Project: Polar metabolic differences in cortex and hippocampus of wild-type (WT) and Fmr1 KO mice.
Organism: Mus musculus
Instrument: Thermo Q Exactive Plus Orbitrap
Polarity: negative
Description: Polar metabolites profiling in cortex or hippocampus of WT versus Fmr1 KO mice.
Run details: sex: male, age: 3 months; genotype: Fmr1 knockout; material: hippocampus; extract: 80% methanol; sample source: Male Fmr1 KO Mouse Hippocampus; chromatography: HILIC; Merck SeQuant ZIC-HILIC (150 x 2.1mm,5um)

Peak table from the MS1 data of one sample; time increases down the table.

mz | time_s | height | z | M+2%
392.168 | 420 | 3.1e4 | - | -
333.012 | 420 | 4.7e4 | - | -
544.228 | 420 | 3.2e4 | 1 | -
143.107 | 422 | 2.7e5 | - | -
212.023 | 422 | 2.2e5 | - | -
87.007 | 422 | 1.7e5 | - | -
808.120 | 422 | 9.8e4 | - | -
302.055 | 422 | 7.2e4 | - | -
401.157 | 422 | 7.0e4 | - | -
421.079 | 422 | 5.3e4 | 1 | -
216.099 | 422 | 3.9e4 | - | -
200.023 | 422 | 3.4e4 | - | -
351.074 | 422 | 3.3e4 | - | -
124.987 | 422 | 3.1e4 | - | -
177.033 | 422 | 3.0e4 | - | -
341.172 | 422 | 1.7e5 | 1 | -
109.039 | 423 | 3.2e5 | - | -
132.056 | 423 | 2.6e5 | - | -
145.051 | 423 | 1.9e5 | - | -
83.024 | 423 | 1.8e5 | - | -
159.077 | 423 | 1.2e5 | - | -
196.028 | 423 | 1.1e5 | - | -
136.050 | 423 | 9.6e4 | - | -
134.035 | 423 | 8.9e4 | - | -
92.024 | 423 | 8.8e4 | - | -
82.040 | 423 | 7.4e4 | - | -
150.066 | 423 | 7.1e4 | - | -
175.061 | 423 | 5.9e4 | - | -
252.109 | 423 | 5.3e4 | - | -
141.066 | 423 | 4.9e4 | - | -
124.050 | 423 | 4.8e4 | - | -
95.024 | 423 | 4.3e4 | - | -
113.034 | 423 | 4.2e4 | - | -
94.029 | 423 | 3.9e4 | - | -
114.018 | 423 | 3.7e4 | - | -
255.035 | 423 | 3.5e4 | - | -
125.034 | 423 | 3.5e4 | - | -
403.556 | 423 | 1.4e5 | - | -
90.008 | 424 | 1.5e5 | - | -
121.051 | 424 | 1.2e5 | - | -
131.035 | 424 | 1.1e5 | - | -
171.067 | 424 | 1.1e5 | - | -
157.051 | 424 | 1.1e5 | - | -
118.040 | 424 | 9.6e4 | - | -
133.051 | 424 | 9.2e4 | - | -
130.040 | 424 | 9.1e4 | - | -
122.035 | 424 | 8.9e4 | - | -
186.078 | 424 | 6.3e4 | - | -
162.066 | 424 | 5.7e4 | - | -
198.078 | 424 | 4.4e4 | - | -
93.008 | 424 | 4.2e4 | - | -
144.056 | 424 | 4.0e4 | - | -
363.154 | 424 | 3.3e4 | 1 | -
213.089 | 424 | 3.2e4 | - | -
175.072 | 426 | 1.1e5 | - | -
348.087 | 426 | 9.2e4 | - | -
166.017 | 426 | 8.6e4 | - | -
189.040 | 426 | 8.3e4 | - | -
304.080 | 426 | 5.7e4 | - | -
326.062 | 426 | 3.6e4 | - | -
283.068 | 427 | 1.0e5 | - | -
145.051 | 429 | 1.3e5 | - | -
73.028 | 429 | 1.1e5 | - | -
182.996 | 429 | 9.1e4 | - | -
154.061 | 429 | 6.4e4 | - | -
244.130 | 429 | 5.6e4 | - | -
295.084 | 429 | 4.7e4 | - | -
215.056 | 429 | 4.0e4 | - | -
246.109 | 429 | 3.0e4 | - | -
143.107 | 430 | 2.4e5 | - | -
185.117 | 430 | 5.4e4 | - | -
262.130 | 430 | 3.8e4 | - | -
203.092 | 430 | 3.4e4 | - | -
378.105 | 430 | 7.2e4 | - | -
121.028 | 432 | 3.0e5 | - | -
205.082 | 432 | 6.5e4 | - | -
141.016 | 432 | 5.0e4 | - | -
196.074 | 432 | 4.9e4 | - | -
160.097 | 432 | 4.8e4 | - | -
137.060 | 432 | 3.5e4 | - | -
132.065 | 432 | 3.0e4 | - | -
222.098 | 433 | 2.1e5 | - | -
75.007 | 433 | 1.4e5 | - | -
158.118 | 433 | 8.4e4 | - | -
132.029 | 433 | 6.4e4 | - | -
167.012 | 433 | 5.2e4 | - | -
171.077 | 433 | 4.2e4 | - | -
241.094 | 433 | 3.4e4 | - | -
245.114 | 435 | 9.6e4 | - | -
225.038 | 435 | 4.8e4 | - | -
347.110 | 435 | 3.7e4 | 1 | -
195.074 | 435 | 3.7e4 | - | -
356.120 | 435 | 3.5e4 | - | -
99.044 | 435 | 3.3e4 | - | -
164.038 | 436 | 7.5e4 | - | -
103.058 | 436 | 4.8e4 | - | -
144.102 | 436 | 4.6e4 | - | -
755.169 | 436 | 3.5e4 | - | -
193.071 | 436 | 3.2e4 | - | -
107.035 | 437 | 2.9e5 | - | -
145.051 | 437 | 1.2e5 | - | -
131.035 | 437 | 1.1e5 | - | -
121.051 | 437 | 7.4e4 | - | -
305.081 | 437 | 6.7e4 | - | -
163.061 | 437 | 5.9e4 | - | -
134.035 | 437 | 5.9e4 | - | -
105.045 | 437 | 5.3e4 | - | -
186.078 | 437 | 5.0e4 | - | -
136.050 | 437 | 4.5e4 | - | -
144.056 | 437 | 3.7e4 | - | -
124.050 | 437 | 3.2e4 | - | -
144.029 | 437 | 3.1e4 | - | -
327.057 | 439 | 2.2e5 | - | -
75.007 | 439 | 1.8e5 | - | -
116.070 | 440 | 2.9e5 | - | -
238.007 | 440 | 6.6e4 | - | -
239.003 | 442 | 2.4e5 | 1 | -
334.992 | 442 | 8.3e4 | 1 | -
170.996 | 443 | 2.2e5 | - | -
316.981 | 443 | 1.4e5 | - | -
135.023 | 443 | 5.2e4 | - | -
279.053 | 443 | 4.6e4 | - | -
262.226 | 443 | 3.4e4 | - | -
394.958 | 443 | 3.1e4 | - | -
285.536 | 443 | 1.6e5 | - | -
610.037 | 443 | 5.4e4 | 1 | 11
437.026 | 445 | 1.5e5 | - | -
113.023 | 445 | 5.0e4 | - | -
243.062 | 445 | 4.1e4 | - | -
134.046 | 446 | 2.5e5 | - | -
117.018 | 446 | 1.9e5 | - | -
323.079 | 446 | 1.0e5 | 1 | -
204.913 | 446 | 3.6e4 | - | -
315.985 | 446 | 3.3e4 | - | -
361.007 | 446 | 4.5e4 | - | -
435.055 | 446 | 3.1e4 | - | -
594.064 | 448 | 2.7e5 | 1 | -
78.958 | 448 | 1.7e5 | - | -
152.995 | 448 | 1.4e5 | - | -
267.025 | 448 | 7.2e4 | - | -
413.071 | 448 | 3.9e4 | - | -
116.958 | 448 | 3.2e4 | - | -
616.046 | 448 | 6.7e4 | 1 | -
305.045 | 449 | 8.1e4 | - | -
372.971 | 449 | 4.4e4 | - | -
137.986 | 449 | 3.9e4 | - | -
194.905 | 449 | 3.4e4 | - | -
180.957 | 449 | 3.3e4 | - | -
194.939 | 449 | 3.2e4 | - | -
496.986 | 449 | 3.0e4 | - | -
286.038 | 449 | 3.0e4 | - | -
437.070 | 449 | 3.2e4 | - | -
189.003 | 450 | 1.9e5 | - | -
117.018 | 450 | 1.7e5 | - | -
199.001 | 450 | 1.6e5 | - | -
187.061 | 450 | 4.9e4 | - | -
178.071 | 450 | 4.6e4 | - | -
201.077 | 450 | 3.6e4 | - | -
107.035 | 452 | 2.7e5 | - | -
109.039 | 452 | 1.9e5 | - | -
78.958 | 452 | 1.7e5 | - | -
132.056 | 452 | 1.6e5 | - | -
83.024 | 452 | 1.5e5 | - | -
145.051 | 452 | 1.3e5 | - | -
91.029 | 452 | 1.0e5 | - | -
74.992 | 452 | 9.8e4 | - | -
131.035 | 452 | 9.0e4 | - | -
121.051 | 452 | 9.0e4 | - | -
120.056 | 452 | 8.3e4 | - | -
157.051 | 452 | 7.0e4 | - | -
148.051 | 452 | 6.5e4 | - | -
122.035 | 452 | 6.4e4 | - | -
105.045 | 452 | 6.1e4 | - | -
134.035 | 452 | 6.1e4 | - | -
133.051 | 452 | 6.0e4 | - | -
136.050 | 452 | 6.0e4 | - | -
92.024 | 452 | 5.7e4 | - | -
154.017 | 452 | 4.8e4 | - | -
186.078 | 452 | 4.8e4 | - | -
276.979 | 452 | 4.6e4 | - | -
162.066 | 452 | 4.5e4 | - | -
150.066 | 452 | 4.0e4 | - | -
140.964 | 452 | 3.8e4 | - | -
110.035 | 452 | 3.6e4 | - | -
125.034 | 452 | 3.5e4 | - | -
93.008 | 452 | 3.1e4 | - | -
186.114 | 452 | 2.9e4 | - | -
202.072 | 452 | 2.9e4 | - | -
116.070 | 453 | 2.7e5 | - | -
96.968 | 453 | 2.3e5 | - | -
166.974 | 453 | 1.4e5 | - | -
320.092 | 453 | 8.5e4 | 1 | -
376.136 | 453 | 8.1e4 | - | -
161.008 | 453 | 5.5e4 | - | -
124.050 | 453 | 4.1e4 | - | -
156.943 | 453 | 3.4e4 | - | -
191.056 | 453 | 3.0e4 | - | -
307.067 | 454 | 2.3e5 | - | -
239.115 | 455 | 2.1e5 | 1 | -
252.066 | 455 | 1.8e5 | 1 | -
349.091 | 455 | 2.9e4 | - | -
87.007 | 456 | 2.5e5 | - | -
253.093 | 456 | 1.4e5 | 1 | -
211.039 | 456 | 8.7e4 | - | -
110.975 | 456 | 7.9e4 | - | -
154.017 | 456 | 5.6e4 | - | -
213.143 | 456 | 2.9e4 | - | -
321.049 | 457 | 3.7e4 | - | -
90.970 | 458 | 1.1e5 | - | -
203.053 | 458 | 6.1e4 | - | -
71.012 | 459 | 1.4e5 | - | -
330.081 | 459 | 4.6e4 | - | -
327.087 | 459 | 3.8e4 | - | -
232.094 | 459 | 3.2e4 | - | -
325.095 | 461 | 6.9e4 | - | -
289.070 | 461 | 3.4e4 | - | -
179.055 | 462 | 1.8e5 | - | -
257.819 | 462 | 1.2e5 | - | -
255.822 | 462 | 1.2e5 | - | -
172.829 | 462 | 6.3e4 | - | -
286.912 | 462 | 6.2e4 | - | -
400.080 | 462 | 5.2e4 | - | -
131.034 | 462 | 4.5e4 | - | -
219.845 | 462 | 3.0e4 | - | -
288.909 | 462 | 3.0e4 | - | -
686.100 | 462 | 7.0e4 | 1 | -
208.934 | 464 | 2.2e5 | - | -
210.931 | 464 | 1.1e5 | - | -
363.023 | 464 | 7.3e4 | - | -
192.988 | 464 | 4.3e4 | - | -
259.816 | 464 | 4.2e4 | - | -
482.116 | 464 | 3.0e4 | - | -
263.041 | 464 | 3.0e4 | - | -
85.028 | 465 | 2.7e5 | - | -
78.958 | 465 | 2.0e5 | - | -
348.087 | 465 | 1.6e5 | - | -
170.832 | 465 | 1.1e5 | - | -
168.835 | 465 | 7.0e4 | - | -
788.091 | 465 | 3.1e4 | - | -
331.555 | 465 | 1.3e5 | - | -
370.140 | 465 | 3.6e4 | - | -
189.087 | 466 | 3.0e5 | - | -
665.121 | 466 | 2.9e5 | 1 | -
285.046 | 466 | 9.9e4 | - | -
230.067 | 466 | 9.8e4 | - | -
355.105 | 466 | 5.8e4 | - | -
371.137 | 467 | 1.1e5 | 1 | -
639.188 | 467 | 3.2e4 | - | -
143.107 | 468 | 2.6e5 | - | -
429.142 | 468 | 1.5e5 | - | -
254.698 | 468 | 1.4e5 | - | -
366.057 | 468 | 1.3e5 | 1 | 32
326.065 | 468 | 1.3e5 | 1 | 47
92.927 | 468 | 1.2e5 | - | -
134.864 | 468 | 9.3e4 | - | -
94.924 | 468 | 8.1e4 | - | -
259.094 | 468 | 5.5e4 | - | -
131.035 | 468 | 5.4e4 | - | -
421.028 | 468 | 4.0e4 | - | -
89.026 | 468 | 4.0e4 | - | -
73.792 | 468 | 3.7e4 | - | -
244.023 | 468 | 3.0e4 | - | -
264.055 | 468 | 3.0e4 | - | -
246.057 | 468 | 6.7e4 | - | -
247.040 | 468 | 4.0e4 | - | -
623.161 | 468 | 3.2e4 | - | -
274.177 | 468 | 3.2e4 | - | -
112.987 | 469 | 3.0e5 | - | -
109.039 | 469 | 2.5e5 | - | -
132.056 | 469 | 2.4e5 | - | -
498.164 | 469 | 2.1e5 | 1 | -
145.051 | 469 | 1.8e5 | - | -
83.024 | 469 | 1.7e5 | - | -
229.000 | 469 | 1.3e5 | - | -
92.024 | 469 | 1.3e5 | - | -
148.051 | 469 | 1.3e5 | - | -
122.035 | 469 | 1.1e5 | - | -
121.051 | 469 | 1.1e5 | - | -
201.801 | 469 | 1.1e5 | - | -
120.056 | 469 | 1.1e5 | - | -
136.050 | 469 | 1.0e5 | - | -
134.035 | 469 | 9.6e4 | - | -
163.061 | 469 | 9.4e4 | - | -
157.051 | 469 | 7.8e4 | - | -
381.085 | 469 | 7.5e4 | - | -
105.045 | 469 | 7.4e4 | - | -
118.040 | 469 | 7.3e4 | - | -
245.078 | 469 | 6.9e4 | - | -
193.815 | 469 | 6.7e4 | - | -
186.078 | 469 | 6.5e4 | - | -
147.067 | 469 | 6.4e4 | - | -
158.846 | 469 | 6.2e4 | - | -
124.050 | 469 | 5.9e4 | - | -
136.862 | 469 | 5.7e4 | - | -
490.050 | 469 | 5.1e4 | 1 | -
171.077 | 469 | 4.7e4 | - | -
86.023 | 469 | 4.1e4 | - | -
175.012 | 469 | 4.0e4 | - | -
100.039 | 469 | 4.0e4 | - | -
161.045 | 469 | 3.8e4 | - | -
126.055 | 469 | 3.7e4 | - | -
161.056 | 469 | 3.7e4 | - | -
565.202 | 470 | 1.1e5 | 1 | -
420.082 | 470 | 6.8e4 | - | -
343.051 | 470 | 4.7e4 | - | -
428.146 | 470 | 3.9e4 | - | -
418.112 | 470 | 3.0e4 | - | -
164.835 | 471 | 2.3e5 | - | -
117.018 | 471 | 2.3e5 | - | -
379.101 | 471 | 2.1e5 | 1 | -
132.867 | 471 | 2.0e5 | - | -
134.894 | 471 | 1.5e5 | - | -
119.034 | 471 | 1.5e5 | - | -
157.036 | 471 | 1.3e5 | - | -
412.072 | 471 | 1.1e5 | 1 | -
248.071 | 471 | 7.4e4 | - | -
497.168 | 471 | 6.0e4 | - | -
136.891 | 471 | 5.7e4 | - | -
189.077 | 471 | 5.6e4 | - | -
344.075 | 471 | 5.5e4 | - | -
82.040 | 471 | 5.4e4 | - | -
380.093 | 471 | 5.2e4 | - | -
150.066 | 471 | 4.8e4 | - | -
81.044 | 471 | 4.3e4 | - | -
411.076 | 471 | 3.4e4 | - | -
270.946 | 471 | 2.8e5 | - | -
677.144 | 471 | 4.4e4 | - | -
332.057 | 471 | 3.1e4 | - | -
71.012 | 472 | 3.1e5 | - | -
80.915 | 472 | 2.4e5 | - | -
83.012 | 472 | 1.9e5 | - | -
556.169 | 472 | 1.9e5 | 1 | -
288.120 | 472 | 8.9e4 | - | -
171.066 | 472 | 8.6e4 | - | -
98.060 | 472 | 8.4e4 | - | -
74.992 | 472 | 6.3e4 | - | -
370.014 | 472 | 4.2e4 | - | -
146.045 | 472 | 4.1e4 | - | -
77.025 | 472 | 3.3e4 | - | -
169.833 | 472 | 3.2e4 | - | -
272.944 | 472 | 3.1e5 | 1 | -
253.130 | 472 | 1.2e5 | 1 | -
625.191 | 472 | 1.2e5 | 1 | -
618.208 | 472 | 1.0e5 | 1 | -
206.030 | 474 | 2.1e5 | - | -
190.035 | 474 | 2.1e5 | - | -
321.001 | 474 | 1.2e5 | - | -
500.126 | 474 | 1.0e5 | 1 | -
220.082 | 474 | 9.9e4 | - | -
130.040 | 474 | 9.8e4 | - | -
498.111 | 474 | 7.1e4 | - | -
657.168 | 474 | 6.2e4 | - | -
555.173 | 474 | 5.8e4 | - | -
88.011 | 474 | 3.6e4 | - | -
110.023 | 474 | 3.6e4 | - | -
508.111 | 474 | 2.9e4 | - | -
388.025 | 474 | 1.5e5 | 1 | 89
243.027 | 474 | 3.1e4 | - | -
624.195 | 474 | 3.0e4 | - | -
239.077 | 475 | 2.1e5 | - | -
767.112 | 475 | 1.2e5 | - | -
98.966 | 475 | 8.8e4 | - | -
281.081 | 475 | 7.8e4 | - | -
119.053 | 475 | 5.2e4 | - | -
487.148 | 475 | 1.4e5 | 1 | -
319.003 | 475 | 1.2e5 | - | -
439.090 | 475 | 7.3e4 | - | -
486.151 | 475 | 4.9e4 | - | -
405.018 | 475 | 3.0e4 | - | -
96.968 | 476 | 2.6e5 | - | -
78.917 | 476 | 2.1e5 | - | -
149.044 | 476 | 1.0e5 | - | -
372.053 | 476 | 7.0e4 | - | -
245.007 | 476 | 4.8e4 | - | -
93.016 | 476 | 4.2e4 | - | -
419.988 | 476 | 3.8e4 | - | -
221.066 | 476 | 3.4e4 | - | -
257.099 | 477 | 1.1e5 | - | -
502.010 | 477 | 6.1e4 | - | -
344.092 | 477 | 5.5e4 | - | -
185.012 | 478 | 2.6e5 | - | -
152.995 | 478 | 1.6e5 | - | -
172.009 | 478 | 1.3e5 | - | -
586.141 | 478 | 1.1e5 | 1 | -
538.084 | 478 | 8.2e4 | 1 | -
77.014 | 478 | 6.3e4 | - | -
209.030 | 478 | 6.1e4 | - | -
653.140 | 478 | 4.8e4 | - | -
91.039 | 478 | 4.4e4 | - | -
220.178 | 478 | 4.1e4 | - | -
317.111 | 478 | 3.7e4 | - | -
152.871 | 478 | 3.1e4 | - | -
536.067 | 478 | 8.3e4 | - | -
450.030 | 478 | 5.0e4 | - | -
443.121 | 478 | 3.7e4 | - | -
134.046 | 479 | 3.2e5 | - | -
404.014 | 479 | 2.0e5 | - | -
174.012 | 479 | 1.8e5 | - | -
74.023 | 479 | 1.5e5 | - | -
88.003 | 479 | 1.0e5 | - | -
